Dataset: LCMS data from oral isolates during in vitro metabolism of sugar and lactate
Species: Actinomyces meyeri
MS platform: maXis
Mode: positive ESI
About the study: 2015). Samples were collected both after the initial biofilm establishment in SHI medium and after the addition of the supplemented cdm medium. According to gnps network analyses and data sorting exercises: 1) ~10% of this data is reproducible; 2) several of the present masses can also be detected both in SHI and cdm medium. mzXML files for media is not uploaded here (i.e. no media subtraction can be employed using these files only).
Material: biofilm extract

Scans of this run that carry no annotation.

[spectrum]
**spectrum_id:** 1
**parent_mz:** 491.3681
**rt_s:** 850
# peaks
135.1060 0.025
171.1153 0.028
191.1148 0.029
191.1781 0.026
205.1900 0.026
216.1396 0.028
216.1689 0.026
218.9281 0.026
226.9452 0.039
298.2625 0.029
324.3141 0.028
387.2889 0.028
425.0819 0.024
447.3467 0.027
449.3341 0.028
453.3088 0.098
453.3712 0.028
465.3637 0.037
489.3169 0.026
489.3836 0.048
489.4314 0.041
491.3617 1.000

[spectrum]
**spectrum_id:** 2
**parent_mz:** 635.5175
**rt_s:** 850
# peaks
135.1046 0.064
150.1250 1.000
151.1295 0.252
152.1387 0.065
213.0755 0.058
225.1347 0.052
226.9470 0.063
323.2498 0.070
335.2447 0.189
339.2007 0.054
339.2446 0.082
346.1895 0.059
347.2155 0.093
375.2427 0.056
417.2341 0.079
430.9035 0.078
496.3447 0.052
497.3739 0.052
597.4333 0.062
632.2467 0.054
632.6000 0.052
633.4774 0.245

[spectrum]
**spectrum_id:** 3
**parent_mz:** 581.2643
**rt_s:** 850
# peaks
116.0502 0.546
119.0768 0.109
122.0970 0.112
136.1089 0.155
150.1252 1.000
172.1138 0.616
179.0996 0.107
211.0352 0.122
244.9753 0.107
282.2739 0.112
310.3013 0.153
310.3539 0.117
378.2829 0.114
391.1813 0.134
414.1889 0.128
540.1984 0.143
541.2004 0.143
542.1871 0.230
544.2144 0.153
562.5093 0.117
578.3862 0.264
579.3951 0.218

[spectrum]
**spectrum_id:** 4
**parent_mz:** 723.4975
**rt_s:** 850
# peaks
130.1556 0.059
136.1063 0.107
147.0840 0.061
150.1246 0.168
161.0901 0.061
211.2008 0.106
313.2319 0.067
314.0708 0.059
339.2932 0.069
439.2724 0.059
441.2374 0.106
469.2567 0.068
470.2697 0.117
495.2900 0.117
498.3040 0.062
523.3109 0.080
674.4322 0.059
719.5032 0.061
720.5358 0.060
721.3755 0.077
721.4796 0.112
723.4880 1.000

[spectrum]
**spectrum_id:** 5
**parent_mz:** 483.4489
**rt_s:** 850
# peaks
116.0536 0.036
156.1425 0.030
172.1086 0.031
242.8524 0.030
256.2600 0.039
265.9586 0.030
310.3049 1.000
311.3069 0.224
312.3093 0.057
398.1898 0.031
401.2417 0.030
413.2560 0.049
441.1186 0.044
442.3246 0.045
443.3236 0.107
444.3228 0.050
445.3340 0.157
450.4968 0.030
461.3282 0.039
480.4418 0.049
481.2720 0.033
481.3418 0.094

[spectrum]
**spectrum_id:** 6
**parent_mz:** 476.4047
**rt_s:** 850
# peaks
135.0043 0.100
172.1112 0.133
175.1242 0.125
187.1420 0.085
270.9793 0.147
271.9772 0.102
273.2488 0.089
283.3145 0.099
310.3022 0.204
311.3041 0.133
341.2233 0.089
431.3342 0.091
433.2244 0.085
433.3386 0.141
435.3497 0.146
436.3318 0.124
439.1264 0.114
447.3638 0.091
459.3556 0.094
473.4267 0.091
474.0919 0.273
476.3979 1.000

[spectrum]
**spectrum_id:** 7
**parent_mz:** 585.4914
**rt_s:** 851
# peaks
116.0498 0.077
136.1108 0.124
150.1242 1.000
151.1288 0.311
173.0741 0.222
173.0942 0.092
202.0377 0.101
211.0524 0.079
247.1723 0.192
266.1650 0.122
306.0187 0.136
311.2097 0.087
393.2844 0.084
477.3969 0.081
544.1730 0.171
547.0311 0.085
565.9977 0.099
582.1958 0.085
583.2454 0.262
583.3956 0.147
583.4446 0.117
585.4855 0.888

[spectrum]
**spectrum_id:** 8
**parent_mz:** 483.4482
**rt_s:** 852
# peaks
134.9949 0.125
140.1370 0.105
147.0791 0.123
157.1381 0.112
169.1320 0.114
172.1163 0.155
195.0887 0.123
202.0801 0.104
207.1019 0.116
257.9767 0.116
310.3042 1.000
311.3063 0.387
312.3161 0.164
443.3188 0.425
444.3282 0.107
445.3342 0.393
445.4503 0.100
463.3383 0.120
480.3216 0.246
480.4525 0.143
481.3371 0.170
481.4491 0.143

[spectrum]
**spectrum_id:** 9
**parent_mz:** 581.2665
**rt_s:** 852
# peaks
116.0493 0.122
136.1079 0.312
150.1249 1.000
151.1282 0.108
152.1274 0.108
226.1809 0.111
269.2205 0.111
271.1997 0.096
277.1311 0.098
282.1999 0.117
300.1316 0.117
381.2612 0.100
399.4018 0.109
400.8907 0.111
448.9220 0.106
471.3588 0.111
513.9448 0.095
542.3539 0.098
542.5068 0.108
578.3951 0.189
579.4273 0.111
579.4935 0.189

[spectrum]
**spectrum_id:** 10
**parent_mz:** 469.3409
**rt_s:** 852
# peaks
116.0523 0.980
129.9853 0.586
136.1071 0.413
151.1251 0.353
172.1095 0.760
173.1139 0.387
175.1425 0.480
225.1823 0.373
244.1846 0.393
265.9589 0.567
266.9493 0.380
271.9770 0.447
286.0237 0.353
297.3247 0.367
401.9154 0.373
425.3690 0.513
429.3036 0.540
432.3340 0.573
466.3589 0.453
466.3920 0.487
466.5212 0.580
467.3645 1.000

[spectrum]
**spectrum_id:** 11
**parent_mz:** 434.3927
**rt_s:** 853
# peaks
107.0907 0.076
162.0553 0.053
167.9921 0.175
169.0002 0.057
169.9895 0.102
185.0925 0.055
215.0748 0.056
225.1307 0.069
226.9499 0.057
252.8773 0.057
267.2705 0.054
271.2120 0.053
325.0378 0.057
330.2250 0.086
351.0603 0.079
373.3477 0.068
391.3698 0.074
395.3063 0.066
430.0073 0.054
432.1890 0.072
432.3480 0.079
434.3941 1.000

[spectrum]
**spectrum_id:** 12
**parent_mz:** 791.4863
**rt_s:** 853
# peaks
150.1265 0.294
155.1581 0.054
171.1324 0.065
184.0813 0.055
185.0411 0.081
239.2363 0.066
299.0630 0.100
361.3216 0.060
379.9020 0.068
422.3736 0.062
464.1004 0.073
467.2542 0.099
470.2793 0.063
511.3113 0.061
517.3254 0.057
617.8233 0.061
710.3755 0.064
723.4930 1.000
724.4971 0.346
725.5023 0.166
745.4780 0.099
789.5945 0.193

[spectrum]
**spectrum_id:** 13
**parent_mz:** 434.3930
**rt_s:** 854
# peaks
116.0535 0.089
162.0137 0.105
167.9939 0.260
174.1358 0.094
195.0561 0.091
207.1052 0.103
216.9166 0.096
226.9471 0.136
228.9561 0.094
230.0777 0.098
236.0647 0.108
265.1558 0.115
279.2141 0.084
313.3291 0.126
368.3875 0.312
369.3817 0.098
390.3693 0.560
391.3734 0.780
392.3747 0.257
393.3942 0.087
432.2448 0.148
434.3968 1.000

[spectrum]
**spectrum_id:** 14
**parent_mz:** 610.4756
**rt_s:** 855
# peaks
150.1261 0.940
151.1300 0.281
158.9663 0.146
161.1031 0.208
240.1914 0.281
241.1941 0.210
255.0140 0.161
284.2045 0.174
289.1816 0.226
301.1704 0.509
314.1855 0.210
336.9453 0.151
364.2361 0.158
375.8703 0.161
404.9181 0.223
472.9008 0.148
567.3082 0.278
567.3842 0.177
568.3312 0.166
607.4573 0.195
608.5076 0.192
610.4788 1.000

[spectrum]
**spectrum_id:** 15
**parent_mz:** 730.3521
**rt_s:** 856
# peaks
136.1150 0.039
137.0833 0.044
156.1372 0.088
172.1146 0.052
210.0922 0.080
212.1080 0.158
276.0759 0.047
294.0905 0.056
326.0710 0.061
336.1408 0.048
338.1562 0.353
339.1635 0.043
370.1310 0.640
371.1331 0.200
372.1241 0.080
373.1341 0.039
493.2919 0.052
663.4799 0.037
727.4441 0.038
727.4923 0.070
728.4685 0.048
730.3557 1.000

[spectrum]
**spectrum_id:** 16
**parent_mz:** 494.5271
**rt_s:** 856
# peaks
97.0885 0.069
109.1007 0.061
131.1633 0.056
156.1402 0.058
242.2441 0.171
249.0667 0.060
256.2635 0.062
270.2745 0.056
284.2868 0.065
310.3107 0.098
452.3609 0.056
453.3204 0.057
455.1631 0.086
455.3267 0.106
456.3431 0.094
457.3414 0.123
491.3678 0.089
491.4150 0.080
492.4024 0.174
492.4559 0.080
492.5327 0.057
494.5306 1.000

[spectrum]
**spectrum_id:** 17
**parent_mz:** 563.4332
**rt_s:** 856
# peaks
136.1094 0.100
150.1282 1.000
151.1317 0.219
152.1326 0.108
158.9680 0.136
204.0974 0.110
244.1926 0.130
277.1825 0.121
282.2718 0.099
294.9348 0.136
310.2996 0.121
345.1964 0.100
362.9250 0.182
501.3941 0.097
501.5233 0.104
520.5789 0.110
521.3597 0.104
560.4850 0.102
561.3826 0.141
561.4197 0.290
561.4981 0.119
563.4310 0.312

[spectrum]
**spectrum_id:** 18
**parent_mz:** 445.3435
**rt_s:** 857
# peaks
129.9877 0.174
144.0826 0.215
160.1043 0.168
167.2124 0.215
172.1169 0.187
173.0764 0.193
197.9520 0.174
206.8963 0.196
231.1144 0.218
243.9420 0.152
310.2122 0.155
370.3387 0.165
401.9460 0.196
403.0189 0.253
404.0323 0.177
404.9729 0.190
405.3615 0.199
406.2876 0.155
407.3405 0.279
421.0330 0.193
443.3251 0.585
445.3465 1.000

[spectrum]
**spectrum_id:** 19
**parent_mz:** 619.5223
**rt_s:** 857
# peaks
135.0008 0.170
136.1134 0.163
150.1266 1.000
225.9637 0.184
288.9245 0.208
289.9508 0.235
291.9363 0.163
316.2066 0.168
352.9530 0.189
373.9706 0.252
394.9867 0.219
413.9815 0.256
415.9682 0.198
475.9946 0.189
477.9885 0.263
478.9754 0.170
540.0057 0.485
541.0052 0.168
558.0131 0.396
616.4776 0.172
617.4529 0.576
619.5234 0.660

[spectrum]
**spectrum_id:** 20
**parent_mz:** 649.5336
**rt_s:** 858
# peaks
99.0417 0.010
150.1298 0.048
151.1277 0.010
156.1355 0.010
175.9502 0.010
233.1188 0.010
265.2545 0.021
309.2802 0.012
323.2547 0.095
324.2593 0.016
327.2885 0.015
328.2928 0.014
343.2879 0.010
349.2681 0.015
359.2164 0.034
360.2178 0.016
361.2328 0.012
646.4523 0.010
646.5337 0.010
647.4620 0.033
647.5292 0.045
649.5367 1.000

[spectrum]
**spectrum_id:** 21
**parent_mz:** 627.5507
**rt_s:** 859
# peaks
109.1051 0.069
136.1078 0.152
150.1264 0.318
164.1417 0.064
173.0803 0.121
179.1749 0.070
265.2566 0.094
281.1482 0.069
287.1414 0.076
309.2770 1.000
310.2823 0.351
311.2123 0.065
325.1817 0.093
327.1831 0.066
337.3184 0.074
339.1982 0.073
341.2038 0.099
345.1913 0.078
363.1699 0.067
591.5309 0.101
625.2870 0.072
625.4227 0.096

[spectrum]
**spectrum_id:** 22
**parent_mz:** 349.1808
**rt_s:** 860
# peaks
279.1277 0.079
283.1018 0.062
283.1889 0.072
305.2339 0.059
311.2366 0.081
319.1332 0.061
329.1007 0.057
346.0106 0.075
346.1068 0.123
347.1571 0.123
349.1848 1.000

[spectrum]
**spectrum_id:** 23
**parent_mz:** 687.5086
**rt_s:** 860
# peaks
135.0136 0.137
150.1268 0.297
172.1140 0.126
173.0765 0.120
181.0042 0.126
224.0561 0.133
274.1295 0.120
311.3279 0.120
317.1950 0.118
450.3444 0.120
472.8984 0.105
619.5251 1.000
620.5312 0.340
643.4617 0.117
645.4603 0.160
668.4392 0.145
684.0660 0.113
684.4231 0.128
685.0970 0.107
685.3783 0.132
685.4276 0.233
685.5348 0.288

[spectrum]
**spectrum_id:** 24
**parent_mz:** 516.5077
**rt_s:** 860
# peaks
135.0029 0.213
164.1537 0.122
174.0833 0.138
195.9996 0.124
226.9512 0.172
257.1989 0.134
259.2425 0.170
310.3089 1.000
311.3062 0.182
311.9322 0.114
329.2235 0.118
332.2928 0.130
344.1510 0.114
358.2975 0.136
472.3723 0.158
473.3701 0.174
475.3590 0.251
477.3054 0.116
477.3212 0.138
514.4305 0.189
514.5349 0.134
516.5103 0.677

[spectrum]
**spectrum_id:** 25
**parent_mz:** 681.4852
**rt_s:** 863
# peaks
135.0056 0.183
150.1266 0.200
151.1303 0.117
173.1208 0.130
185.0423 0.128
210.1897 0.137
261.1235 0.113
269.2841 0.139
298.0443 0.115
301.2102 0.139
324.2086 0.126
328.1228 0.115
338.9647 0.117
345.2334 0.126
480.1248 0.126
510.9265 0.115
547.4087 0.141
637.4325 0.122
640.4005 0.115
652.5854 0.115
678.4575 0.115
681.4921 1.000

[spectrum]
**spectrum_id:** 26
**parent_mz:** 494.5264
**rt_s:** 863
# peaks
116.0524 0.080
116.1178 0.080
135.0018 0.168
151.1278 0.080
196.2057 0.080
232.1713 0.083
270.2765 0.154
270.9752 0.155
284.2930 0.083
312.9732 0.096
344.8563 0.083
436.3484 0.083
451.3625 0.080
455.1321 0.096
456.3418 0.105
457.3451 0.178
477.3532 0.088
491.3557 0.132
491.4229 0.144
492.4044 0.152
492.4539 0.089
494.5298 1.000

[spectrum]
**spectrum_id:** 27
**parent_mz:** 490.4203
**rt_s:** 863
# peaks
107.9625 0.122
135.0003 0.178
158.9680 0.110
159.9708 0.114
216.9236 0.149
219.0998 0.124
226.9527 0.151
236.2312 0.109
269.2645 0.153
270.9785 0.207
284.9128 0.147
352.8956 0.287
355.9540 0.136
446.3452 0.182
447.3605 0.448
448.3629 0.120
449.3739 0.153
450.3834 0.169
463.3690 0.110
488.3648 0.159
488.4278 0.151
490.4207 1.000

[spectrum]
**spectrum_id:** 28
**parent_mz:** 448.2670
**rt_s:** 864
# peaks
111.0782 0.059
136.0213 0.053
167.9930 0.798
168.9936 0.112
169.9876 0.094
170.0058 0.051
174.1147 0.056
204.1798 0.055
211.0070 0.060
226.9476 0.106
243.9383 0.076
277.0499 0.051
304.2157 0.057
311.0081 0.060
322.9807 0.070
378.9941 0.051
384.0515 0.063
407.3267 0.079
408.3446 0.054
445.3362 0.101
446.3503 0.300
448.2684 1.000

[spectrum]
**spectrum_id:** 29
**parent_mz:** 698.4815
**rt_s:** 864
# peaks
150.0947 0.109
150.1287 0.301
151.1400 0.179
172.1119 0.111
173.1261 0.127
200.9544 0.140
204.0858 0.177
217.1034 0.768
218.1050 0.183
226.9513 0.170
236.0599 0.245
347.1181 0.114
354.1089 0.107
362.9287 0.133
543.1702 0.114
571.3707 0.107
590.9932 0.124
610.5093 0.107
634.5716 0.107
695.2397 0.127
696.4381 0.107
698.4884 1.000

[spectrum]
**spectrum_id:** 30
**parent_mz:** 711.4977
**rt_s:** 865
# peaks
139.1401 0.064
150.1282 0.055
189.1341 0.055
226.9486 0.093
243.0770 0.055
257.2435 0.061
271.2349 0.059
301.1343 0.055
341.2771 0.056
404.9088 0.060
427.2306 0.063
447.3296 0.070
447.9106 0.064
455.2566 0.083
469.2799 0.082
483.2824 0.069
497.3097 0.071
708.2607 0.076
709.2698 0.063
709.4008 0.077
709.5042 0.077
711.4986 1.000

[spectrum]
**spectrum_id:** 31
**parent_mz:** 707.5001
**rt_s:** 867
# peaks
116.0535 0.203
124.9391 0.192
143.9369 0.150
150.1275 0.803
212.1129 0.153
226.9540 0.414
237.0579 0.175
269.0328 0.167
285.2355 0.150
314.1575 0.153
363.9209 0.156
385.1524 0.164
404.9136 0.169
430.9237 0.158
433.9863 0.156
498.9006 0.150
568.8463 0.175
644.4666 0.164
690.7918 0.192
704.7122 0.186
705.8221 0.178
707.5055 1.000

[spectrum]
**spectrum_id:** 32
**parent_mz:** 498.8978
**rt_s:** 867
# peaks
150.1313 0.138
151.1279 0.131
156.1436 0.144
158.9616 0.371
159.9653 0.122
161.0147 0.127
206.1217 0.214
226.9486 1.000
243.2539 0.153
254.2867 0.114
285.0439 0.144
294.9377 0.164
334.2656 0.124
362.9256 0.277
390.9665 0.140
456.3256 0.142
457.3434 0.570
458.3583 0.151
459.3569 0.216
496.3526 0.159
496.5854 0.177
497.3777 0.207

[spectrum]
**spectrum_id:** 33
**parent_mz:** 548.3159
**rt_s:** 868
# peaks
118.0690 0.072
136.1115 0.059
150.1273 0.983
187.0542 0.129
211.1806 0.063
243.9371 0.060
257.1350 0.068
287.9138 0.060
298.3519 0.106
299.1804 0.116
300.1902 0.075
302.1782 0.069
343.3354 0.059
352.8930 0.079
359.1998 1.000
360.2010 0.225
361.1992 0.310
362.2002 0.128
507.3685 0.111
508.3657 0.070
545.3654 0.096
548.3137 0.218

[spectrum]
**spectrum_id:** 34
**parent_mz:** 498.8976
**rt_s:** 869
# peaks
116.0557 0.144
118.0473 0.110
156.1303 0.118
158.9630 0.443
174.1121 0.110
226.9518 1.000
282.2150 0.114
302.9986 0.144
319.9976 0.126
362.9288 0.210
433.3231 0.130
435.3680 0.146
455.1335 0.142
455.3329 0.168
457.3484 0.253
459.3649 0.245
460.3546 0.144
461.3749 0.140
465.5522 0.134
479.2641 0.112
496.3707 0.190
497.3758 0.351

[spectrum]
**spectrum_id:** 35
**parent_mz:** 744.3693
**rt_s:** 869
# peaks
135.0024 0.145
150.1282 0.104
172.1188 0.101
200.9509 0.100
210.0904 0.113
211.0997 0.068
212.1067 0.206
217.9438 0.079
226.9510 0.156
265.9592 0.070
270.9764 0.070
328.1757 0.100
352.1740 0.224
354.1700 0.095
384.1447 0.913
385.1484 0.262
386.1472 0.183
540.8754 0.099
630.3280 0.070
680.4138 0.085
742.8362 0.070
744.3721 1.000

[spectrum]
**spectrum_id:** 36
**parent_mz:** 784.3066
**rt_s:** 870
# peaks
156.1385 0.343
157.1434 0.100
158.9656 0.113
172.1154 0.208
173.1276 0.150
184.0722 0.133
218.9203 0.124
226.9523 0.128
329.1811 0.155
423.1537 0.438
424.1568 0.148
425.1534 0.159
441.1678 0.116
485.3241 1.000
486.3264 0.393
517.2957 0.158
595.2001 0.215
597.1866 0.128
780.5493 0.110
781.5079 0.128
781.6498 0.101
784.3098 0.315

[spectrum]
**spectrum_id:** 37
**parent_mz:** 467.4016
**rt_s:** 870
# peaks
116.0493 0.069
129.9877 0.066
136.1097 0.062
150.1208 0.087
158.9631 0.138
167.9982 0.061
172.1169 0.086
184.1667 0.072
202.1829 0.079
226.9490 0.085
265.9655 0.115
270.9787 0.131
310.3034 0.057
381.3344 0.062
423.0364 0.065
424.9543 0.070
425.3678 0.065
464.3552 0.103
465.1060 0.060
465.2434 0.064
465.3764 0.107
467.4071 1.000

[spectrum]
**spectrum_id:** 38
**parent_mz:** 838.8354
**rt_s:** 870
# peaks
136.1144 0.152
150.1252 0.267
159.9709 0.152
177.1612 0.152
218.9184 0.124
226.9512 1.000
263.1634 0.138
265.9611 0.124
270.9763 0.267
313.2623 0.136
355.9468 0.148
362.9287 0.194
381.2956 0.141
401.9429 0.126
413.2654 0.138
474.9781 0.124
566.8868 0.300
652.5917 0.157
701.6516 0.131
702.8646 0.166
834.7039 0.124
836.6647 0.328

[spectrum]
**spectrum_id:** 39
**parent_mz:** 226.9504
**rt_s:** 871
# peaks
90.9750 1.000
105.0700 0.423
111.1226 0.720
114.1250 0.640
128.1398 0.432
143.1731 0.522
158.9616 0.901
182.0786 0.540
183.0924 0.342
184.2000 0.883
185.2043 0.414
199.1118 0.252
201.9724 0.594
211.1275 0.468
213.1653 0.432
214.1078 0.306
225.1047 0.405
225.1476 0.585

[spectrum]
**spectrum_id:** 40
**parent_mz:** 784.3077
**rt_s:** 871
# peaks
150.1244 0.299
156.1370 0.490
172.1132 0.310
184.0745 0.180
200.9490 0.163
226.9473 0.245
329.1773 0.167
365.2072 0.156
423.1518 0.373
425.1544 0.365
439.1288 0.193
440.0617 0.182
441.1227 0.163
472.0999 0.156
485.3202 1.000
486.3228 0.367
517.2960 0.236
583.9032 0.184
595.1857 0.388
596.1907 0.230
597.1859 0.306
784.3123 0.696

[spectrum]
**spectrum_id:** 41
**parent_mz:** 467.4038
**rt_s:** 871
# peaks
116.0508 0.031
158.9597 0.023
174.1192 0.021
197.9677 0.034
216.9242 0.034
226.9508 0.030
262.9392 0.016
265.9588 0.031
306.1578 0.024
398.1711 0.029
406.3497 0.025
430.9174 0.019
464.6786 0.030
465.2966 0.017
465.3593 0.036
465.3980 0.024
465.4598 0.021
467.4034 1.000

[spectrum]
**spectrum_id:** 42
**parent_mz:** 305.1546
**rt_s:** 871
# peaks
121.9095 0.074
150.1159 0.087
266.9593 0.099
284.1024 0.073
303.1461 0.064
305.1555 1.000

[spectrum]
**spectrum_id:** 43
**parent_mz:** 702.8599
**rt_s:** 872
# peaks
136.1174 0.164
150.1272 0.254
151.1320 0.126
158.9601 0.537
200.9532 0.119
216.9167 0.121
226.2228 0.119
226.9506 1.000
291.9075 0.126
336.9326 0.117
362.9244 0.256
429.8521 0.117
430.9125 0.598
433.9053 0.130
494.2648 0.151
566.8849 0.184
568.8938 0.121
660.7985 0.180
698.9722 0.137
699.5179 0.162
700.4305 0.182
700.6522 0.187
